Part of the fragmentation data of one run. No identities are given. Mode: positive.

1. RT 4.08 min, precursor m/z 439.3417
{"mz": [155.031,173.035,214.957,232.960,240.156,258.965,318.981,398.289,421.369],
 "y": [6.39,6.75,100.00,31.34,27.84,33.04,27.49,40.97,42.16]}

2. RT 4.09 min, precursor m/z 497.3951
{"mz": [59.064,184.068,377.144,415.268,480.384,480.421,497.392],
 "y": [18.96,12.16,13.06,13.71,14.75,4.91,100.00]}

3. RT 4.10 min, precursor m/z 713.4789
{"mz": [163.113,219.173,286.111,297.101,299.130,411.187,416.156,427.886,472.203,528.267,564.419,584.323,653.402,654.448,678.464,713.470],
 "y": [27.56,56.74,2.24,9.11,18.29,5.36,9.88,5.47,45.46,92.63,12.56,6.39,13.51,13.53,75.73,100.00]}

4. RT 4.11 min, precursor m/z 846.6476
{"mz": [149.020,184.073,261.154,315.308,351.327,391.283,391.300,398.287,398.295,421.361,439.342,439.371,456.365,594.360,742.383,748.326,786.412,828.490,828.522,828.548,828.591,829.485],
 "y": [22.40,43.57,6.67,9.77,22.36,63.96,9.07,13.73,8.24,8.48,53.35,14.42,100.00,39.16,15.00,3.77,23.17,11.89,31.68,59.42,15.85,19.81]}

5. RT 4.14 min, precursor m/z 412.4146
{"mz": [88.113,101.056,101.065,102.129,149.021,150.028,181.121,184.075,241.146,249.075,259.131,325.280,377.202,395.205,395.241,395.255,395.281,395.379,395.400],
 "y": [100.00,2.85,4.28,4.30,14.12,13.31,24.79,3.85,29.35,2.24,4.56,15.33,2.75,14.09,13.15,5.64,19.73,33.81,9.39]}

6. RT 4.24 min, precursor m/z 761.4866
{"mz": [179.106,184.073,219.174,688.384,701.406,744.452,761.483],
 "y": [3.07,3.63,71.78,3.61,3.44,6.36,100.00]}

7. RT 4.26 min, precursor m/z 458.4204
{"mz": [88.112,155.030,156.031,165.090,173.041,174.044,283.267,285.165,286.171,315.177,338.961,397.305,398.165,398.260,398.296,398.321,416.298,416.311,440.350,440.370,441.330,458.415],
 "y": [100.00,16.96,2.15,2.21,15.28,3.78,3.62,8.96,13.83,7.13,3.17,17.43,4.58,4.58,66.65,3.15,20.19,17.85,20.46,2.41,9.94,50.34]}

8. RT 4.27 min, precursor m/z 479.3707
{"mz": [88.113,89.116,125.061,153.053,155.070,165.092,279.194,293.211,335.249,372.105,413.273,419.348,444.368,461.366,462.365],
 "y": [100.00,19.59,2.05,3.85,2.33,2.04,4.10,3.73,3.49,2.14,3.16,22.46,2.33,10.18,7.59]}

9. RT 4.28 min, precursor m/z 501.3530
{"mz": [111.091,148.011,248.904,276.945,295.195,298.879,321.210,323.220,370.277,441.091,441.263,441.282,483.333,484.359,501.356],
 "y": [6.20,1.09,7.07,2.34,9.67,2.66,2.75,2.76,0.98,2.15,13.17,21.51,1.13,4.51,100.00]}

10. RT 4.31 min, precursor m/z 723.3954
{"mz": [59.062,59.065,86.098,115.112,117.091,184.079,231.194,233.180,621.411,723.395],
 "y": [6.35,1.11,0.81,0.78,1.88,1.77,3.97,1.11,2.17,100.00]}

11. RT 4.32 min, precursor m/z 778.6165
{"mz": [129.057,147.061,149.020,184.073,219.178,220.175,259.181,281.049,341.015,355.067,371.315,371.335,373.103,388.163,388.342,391.284,593.504,718.380,718.457,760.523,761.474,778.615],
 "y": [10.51,13.08,11.67,13.39,22.82,12.82,17.37,14.48,11.39,13.36,68.92,11.88,16.68,12.15,97.25,100.00,10.51,9.92,13.23,17.01,24.68,12.04]}

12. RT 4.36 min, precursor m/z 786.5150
{"mz": [59.064,149.023,183.105,184.072,261.154,379.208,396.244,396.281,414.300,661.121,691.500,768.540,768.569,786.522],
 "y": [8.88,1.62,1.80,26.05,1.61,9.87,1.99,3.97,2.71,2.56,1.75,0.92,1.84,100.00]}

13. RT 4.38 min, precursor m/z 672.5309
{"mz": [89.061,104.111,127.148,133.088,165.090,177.120,184.076,335.259,447.166,495.412,529.371,559.056,573.313,577.058,637.414,637.437,655.330,655.363,655.390,655.510,655.521,672.530],
 "y": [1.28,1.39,1.02,1.05,1.75,2.42,2.46,6.92,1.60,5.05,22.62,4.29,3.26,2.18,2.29,7.64,23.23,2.32,4.64,5.81,6.20,100.00]}

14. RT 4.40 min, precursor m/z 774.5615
{"mz": [184.073,756.550,774.556],
 "y": [25.12,82.03,100.00]}

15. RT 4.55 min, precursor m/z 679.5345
{"mz": [184.075,342.107,466.458,472.464,496.472,619.388,619.423,620.415,620.461,662.466,679.534],
 "y": [2.24,1.72,3.12,2.02,32.57,2.31,3.08,2.31,44.24,1.33,100.00]}

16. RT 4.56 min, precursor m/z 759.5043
{"mz": [149.021,177.125,177.135,184.071,185.077,219.175,282.043,416.041,429.368,430.087,500.306,504.116,655.388,673.402,729.456,741.536,742.441],
 "y": [3.50,5.09,7.21,56.21,2.60,100.00,2.68,3.90,7.93,9.92,6.42,10.73,9.79,4.96,2.58,7.81,10.42]}

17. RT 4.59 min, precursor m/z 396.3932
{"mz": [57.074,59.063,71.087,101.059,113.135,149.023,249.075,261.151,361.197,379.207,379.221,379.260,379.294,396.398],
 "y": [3.29,34.33,4.13,14.07,6.95,100.00,20.01,21.75,6.21,39.53,19.85,6.37,14.84,8.67]}

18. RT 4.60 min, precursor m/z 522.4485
{"mz": [88.112,151.076,165.092,184.077,205.124,303.224,381.344,427.353,445.366,487.375],
 "y": [3.95,4.03,8.19,2.47,2.98,2.11,2.96,20.17,79.39,100.00]}

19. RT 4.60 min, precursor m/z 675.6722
{"mz": [184.073,185.078,186.076,303.309,338.339,338.365,640.456,657.508,673.341],
 "y": [100.00,30.26,16.30,3.90,40.22,4.12,5.67,5.74,5.81]}

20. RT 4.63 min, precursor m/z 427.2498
{"mz": [150.029,164.987,179.003,180.977,194.990,196.970,215.030,247.067,265.068,281.859,379.657,427.254],
 "y": [2.50,19.65,15.01,8.23,4.27,4.29,2.99,9.62,9.97,10.27,15.91,100.00]}

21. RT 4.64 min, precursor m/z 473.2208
{"mz": [147.020,147.116,165.032,229.003,279.109,305.032,335.177,361.094,417.157,473.223],
 "y": [7.90,2.65,2.94,3.81,2.42,5.30,2.92,10.85,100.00,34.64]}

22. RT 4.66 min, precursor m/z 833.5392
{"mz": [163.114,184.080,217.160,219.173,306.107,362.163,417.158,468.198,486.219,498.219,524.283,542.280,580.341,592.259,648.312,648.329,704.391,742.441,798.491,815.526,816.502,833.542],
 "y": [3.08,1.69,1.34,10.87,1.19,1.40,23.45,1.23,3.88,3.96,5.68,1.32,1.64,18.16,2.52,7.06,7.40,2.10,1.60,2.27,2.59,100.00]}

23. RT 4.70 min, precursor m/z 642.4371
{"mz": [119.085,223.050,279.117,337.182,357.263,436.167,453.121,456.126,509.180,511.186,512.192,513.196,567.260,568.253,569.258,621.314,624.318,625.319,625.407,642.441],
 "y": [9.10,2.38,2.75,3.34,2.45,3.64,4.45,4.25,10.22,5.07,15.33,15.28,2.73,7.24,12.60,5.03,10.64,100.00,45.46,8.65]}

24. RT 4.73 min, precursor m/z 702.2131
{"mz": [73.044,184.072,186.084,221.081,223.058,266.995,281.051,285.001,297.081,341.018,355.073,371.090,371.098,429.095,445.119,641.794,643.275,643.309,644.290,685.247,702.204],
 "y": [1.50,16.50,19.15,5.22,15.72,11.47,26.07,11.85,16.64,74.80,50.10,10.14,32.84,46.48,64.79,4.45,17.81,28.93,42.33,18.38,100.00]}

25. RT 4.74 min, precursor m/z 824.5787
{"mz": [184.073,565.246,621.307,638.335,703.295,704.305,719.266,720.275,720.335,721.306,722.310,738.305,740.325,764.329,764.373,764.402,782.335,782.387,806.568,807.551,824.576],
 "y": [27.91,4.23,25.90,8.09,6.69,42.99,2.05,14.79,2.73,5.92,34.69,5.18,7.73,11.49,2.05,2.81,9.07,2.31,100.00,3.25,87.16]}

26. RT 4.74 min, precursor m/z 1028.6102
{"mz": [391.284,509.183,565.249,621.309,638.337,1028.613],
 "y": [2.06,4.55,7.52,100.00,35.86,10.56]}

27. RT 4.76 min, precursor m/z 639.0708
{"mz": [215.143,223.052,241.063,271.206,279.115,297.126,335.177,397.060,433.153,453.123,454.126,509.185,510.188,565.247,566.251,621.308,622.314],
 "y": [3.37,14.42,2.09,8.20,12.84,2.12,12.30,4.45,2.48,20.35,2.06,63.57,9.42,38.06,7.73,100.00,43.73]}

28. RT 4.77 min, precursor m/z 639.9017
{"mz": [215.143,223.052,224.055,271.205,272.209,279.114,280.118,335.176,336.180,398.063,453.121,454.126,509.184,510.188,565.246,566.250,621.306,622.311,623.317],
 "y": [2.17,8.86,4.68,3.79,4.71,6.79,5.74,5.98,7.56,2.24,8.22,13.98,18.71,50.05,6.57,39.67,3.24,100.00,5.76]}

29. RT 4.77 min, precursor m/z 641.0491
{"mz": [223.053,224.055,279.115,280.118,336.179,454.124,455.127,509.185,510.187,511.190,566.252,567.250,622.311,623.314,624.316],
 "y": [4.87,2.95,2.19,2.43,2.71,5.24,5.12,2.43,11.39,24.27,4.79,19.07,2.97,100.00,11.30]}

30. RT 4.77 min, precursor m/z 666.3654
{"mz": [279.115,335.172,433.156,453.119,509.185,565.255,621.305,666.361],
 "y": [2.02,2.05,2.46,1.53,11.04,8.84,72.41,100.00]}

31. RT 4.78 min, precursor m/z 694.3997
{"mz": [74.099,184.069,407.268,453.120,509.174,565.239,579.536,621.307,621.331,643.300,694.396],
 "y": [12.78,3.58,3.24,2.28,3.32,0.64,13.29,16.58,3.00,2.71,100.00]}

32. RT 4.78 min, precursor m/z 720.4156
{"mz": [100.114,184.072,185.079,621.297,621.322,621.348,696.283,702.557,720.412],
 "y": [7.76,23.31,2.92,5.68,2.95,2.29,0.81,2.44,100.00]}

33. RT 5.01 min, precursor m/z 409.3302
{"mz": [57.075,71.089,114.137,149.024,150.028,151.075,163.076,165.091,167.033,168.035,177.092,191.106,205.127,215.145,261.148,265.176,279.157,280.164,289.215,391.319,392.291,409.329],
 "y": [10.55,14.75,7.09,100.00,50.00,11.14,4.24,13.88,17.43,6.21,6.38,8.15,8.98,4.33,4.77,6.01,4.75,32.54,5.02,4.38,65.92,48.07]}

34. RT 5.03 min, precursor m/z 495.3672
{"mz": [125.061,153.053,169.052,363.325,391.359,413.268,419.351,454.336,495.367],
 "y": [11.49,23.10,4.21,2.84,2.19,4.07,100.00,2.27,60.11]}

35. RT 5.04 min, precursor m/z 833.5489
{"mz": [184.074,219.172,281.046,401.181,704.395,714.436,770.486,770.515,771.449,771.462,773.514,816.508,816.536],
 "y": [2.31,6.08,2.57,4.54,3.23,4.24,3.78,3.15,2.36,2.52,100.00,5.02,4.86]}

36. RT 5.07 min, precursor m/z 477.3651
{"mz": [59.061,59.071,133.082,141.000,149.024,305.017,315.844,391.274,417.149,427.351,445.377,460.280,460.318],
 "y": [8.33,21.85,14.05,4.82,41.32,21.28,7.22,24.10,24.89,28.00,100.00,26.15,17.42]}

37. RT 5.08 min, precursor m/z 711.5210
{"mz": [59.061,88.114,104.112,184.073,413.259,694.392],
 "y": [16.52,5.77,8.36,100.00,8.32,10.79]}

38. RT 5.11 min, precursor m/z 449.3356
{"mz": [59.063,298.284,428.394],
 "y": [100.00,7.26,4.35]}

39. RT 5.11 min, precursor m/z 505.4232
{"mz": [97.102,167.071,179.079,221.126,445.366,447.422,463.370,463.387,487.377,505.420],
 "y": [6.08,2.66,16.50,3.06,26.03,17.40,15.48,52.15,40.84,100.00]}

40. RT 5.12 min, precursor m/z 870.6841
{"mz": [149.022,167.032,184.073,261.152,279.160,391.284,408.313,445.359,480.407,514.457,638.454,675.555,676.536,697.521,698.528,750.446,794.564,810.451,810.486,810.524,852.602,870.691],
 "y": [13.76,4.43,2.14,4.55,11.20,100.00,2.27,3.05,4.68,6.63,5.40,4.68,4.26,12.70,7.43,2.47,2.54,3.75,3.20,2.56,8.87,2.99]}

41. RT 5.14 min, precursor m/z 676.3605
{"mz": [86.098,125.000,184.074,185.076],
 "y": [2.00,4.11,100.00,7.94]}

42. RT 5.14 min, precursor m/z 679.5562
{"mz": [59.064,86.096,125.001,184.072,185.077,186.078,187.079,188.077,622.474,661.535,675.550,676.530,676.555,677.319,679.554],
 "y": [4.44,0.69,1.04,32.54,11.90,12.16,4.31,1.27,2.31,1.91,5.30,0.97,3.72,0.97,100.00]}

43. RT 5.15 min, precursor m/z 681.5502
{"mz": [280.270,331.130,369.181,377.088,387.189,433.146,468.473,474.472,492.475,498.486,583.260,583.288,621.278,621.303,622.326,622.478,639.320,664.417,681.548],
 "y": [1.00,3.78,0.84,1.86,1.70,5.29,3.55,1.12,2.47,15.53,2.12,1.64,0.99,0.89,0.79,35.50,12.72,2.16,100.00]}

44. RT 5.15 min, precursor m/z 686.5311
{"mz": [124.995,184.075,184.097,252.234,413.269,467.367,474.463,492.481,498.493,514.456,638.422,638.451,656.990,675.537,686.530],
 "y": [2.06,44.24,2.49,3.89,3.74,3.97,11.35,8.16,10.94,35.45,5.97,23.67,16.49,92.58,100.00]}

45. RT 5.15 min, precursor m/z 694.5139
{"mz": [86.100,104.106,184.078,236.238,280.262,419.245,448.779,448.794,474.462,474.486,492.473,579.538,628.403,654.411,664.980,665.008,672.434,692.287,694.517],
 "y": [1.33,0.67,1.95,0.60,0.84,0.53,1.66,0.55,8.31,1.14,11.29,15.00,2.95,1.50,7.17,1.18,1.02,2.41,100.00]}

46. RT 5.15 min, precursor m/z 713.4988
{"mz": [162.954,184.074,444.217,462.241,475.256,493.274,493.484,503.284,530.414,530.441,530.467,654.424,697.522,713.492],
 "y": [2.53,9.75,3.52,0.60,1.21,0.82,0.82,2.78,0.64,0.85,1.92,23.22,1.22,100.00]}

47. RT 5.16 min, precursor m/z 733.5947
{"mz": [184.073,414.298,675.540,733.589],
 "y": [33.06,2.69,100.00,32.08]}

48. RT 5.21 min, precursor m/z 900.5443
{"mz": [623.502,883.528],
 "y": [100.00,16.52]}

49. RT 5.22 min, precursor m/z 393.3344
{"mz": [113.138,114.137,149.024,150.026,151.029,167.035,168.040,281.170,353.780],
 "y": [5.16,3.11,100.00,90.92,51.81,10.66,9.88,7.32,5.47]}

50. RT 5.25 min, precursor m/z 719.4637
{"mz": [86.103,124.999,184.073,219.175,220.031,278.103,496.290,646.382,702.405,702.448,719.471],
 "y": [2.82,2.27,100.00,84.47,2.58,5.07,6.77,8.84,3.45,69.68,64.31]}

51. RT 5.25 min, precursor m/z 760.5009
{"mz": [184.073,185.076,701.560,702.559],
 "y": [34.62,4.64,18.79,100.00]}

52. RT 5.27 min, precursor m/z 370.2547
{"mz": [67.058,79.056,86.099,91.058,104.105,107.097,118.921,136.931,154.946,161.135,162.946,180.960,184.074,222.019,239.144,240.031,262.253,292.193,328.081,348.215,361.251,370.258],
 "y": [0.94,0.94,1.93,0.70,1.42,0.85,5.79,3.25,1.42,0.83,26.54,8.41,2.49,6.63,2.21,7.03,26.12,0.84,1.18,1.22,25.78,100.00]}

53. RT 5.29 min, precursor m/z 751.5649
{"mz": [86.095,184.072,519.493,690.982,691.483,691.998,692.437,701.546,701.596,720.533,721.027,721.046,721.525,723.538,723.558,724.527,733.540,734.532,751.573],
 "y": [0.60,26.39,1.18,1.36,1.36,0.60,1.36,1.03,1.37,6.43,1.04,1.04,10.35,5.05,0.78,0.70,1.40,2.46,100.00]}

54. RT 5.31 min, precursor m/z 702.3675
{"mz": [86.098,125.000,184.074,185.076],
 "y": [2.12,4.14,100.00,8.93]}

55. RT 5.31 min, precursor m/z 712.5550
{"mz": [86.098,184.073,280.260,453.784,500.482,518.486,540.476,664.467,683.025,695.510,701.560],
 "y": [3.35,39.55,4.38,3.07,6.46,5.84,22.47,43.09,2.83,2.38,100.00]}

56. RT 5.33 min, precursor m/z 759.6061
{"mz": [184.073,701.557],
 "y": [29.79,100.00]}

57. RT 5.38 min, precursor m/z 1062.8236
{"mz": [184.073,430.377,540.472,654.443,655.431,655.465,664.470,671.470,672.474,683.553,699.513,699.551,700.529,701.554,702.571,723.539,724.544,822.485,898.493,1045.592,1045.714,1062.816],
 "y": [6.14,2.71,4.02,6.81,5.14,3.11,7.94,2.66,6.78,2.56,2.35,2.59,3.96,44.14,2.97,47.85,8.92,2.41,3.92,2.72,4.68,100.00]}

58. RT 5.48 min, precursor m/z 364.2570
{"mz": [86.097,162.946,180.959,250.239,250.248,355.245,364.253],
 "y": [5.36,40.55,23.32,13.71,4.57,27.22,100.00]}

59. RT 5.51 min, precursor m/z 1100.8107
{"mz": [431.347,637.448,653.433,653.455,654.336,670.461,670.480,689.554,711.555,774.582,1052.824,1052.849,1083.643,1100.813],
 "y": [6.62,20.10,96.53,6.11,4.07,30.93,44.78,16.72,12.74,8.86,5.17,15.50,31.45,100.00]}

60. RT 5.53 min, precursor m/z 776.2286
{"mz": [184.073,223.062,266.999,281.050,285.011,297.082,299.061,341.018,355.070,359.030,371.100,389.114,415.037,429.087,445.120,503.108,519.136,725.168,730.537,741.190,754.537,776.231],
 "y": [14.48,6.14,3.85,11.97,2.25,6.82,3.55,12.48,37.70,2.46,36.18,3.20,4.28,20.94,21.28,15.17,4.03,1.83,6.82,15.83,3.19,100.00]}

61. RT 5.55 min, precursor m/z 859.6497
{"mz": [184.075,301.137,413.265,469.362,859.656],
 "y": [6.27,2.64,100.00,15.08,95.90]}

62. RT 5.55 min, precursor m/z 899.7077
{"mz": [187.035,429.381,452.396,453.334,453.389,839.531,882.629,899.712],
 "y": [6.88,5.84,3.48,100.00,55.08,7.29,2.38,48.00]}

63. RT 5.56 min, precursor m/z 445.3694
{"mz": [69.073,93.072,135.116,139.077,163.150,165.093,184.093,185.118,186.120,231.144,289.293,307.293,319.223,385.355,399.364,400.357,417.358,427.344,428.326,428.352,428.386,445.375],
 "y": [3.58,5.20,5.01,11.43,4.13,8.31,4.39,8.80,3.67,4.91,12.83,7.55,3.85,8.46,6.46,46.02,22.01,4.45,4.46,100.00,15.60,88.33]}

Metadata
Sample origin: Homo sapiens
Study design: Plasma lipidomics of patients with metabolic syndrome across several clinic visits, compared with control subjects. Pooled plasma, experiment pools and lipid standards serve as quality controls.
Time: visit 4
Clinical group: metabolic syndrome
Material: plasma
Data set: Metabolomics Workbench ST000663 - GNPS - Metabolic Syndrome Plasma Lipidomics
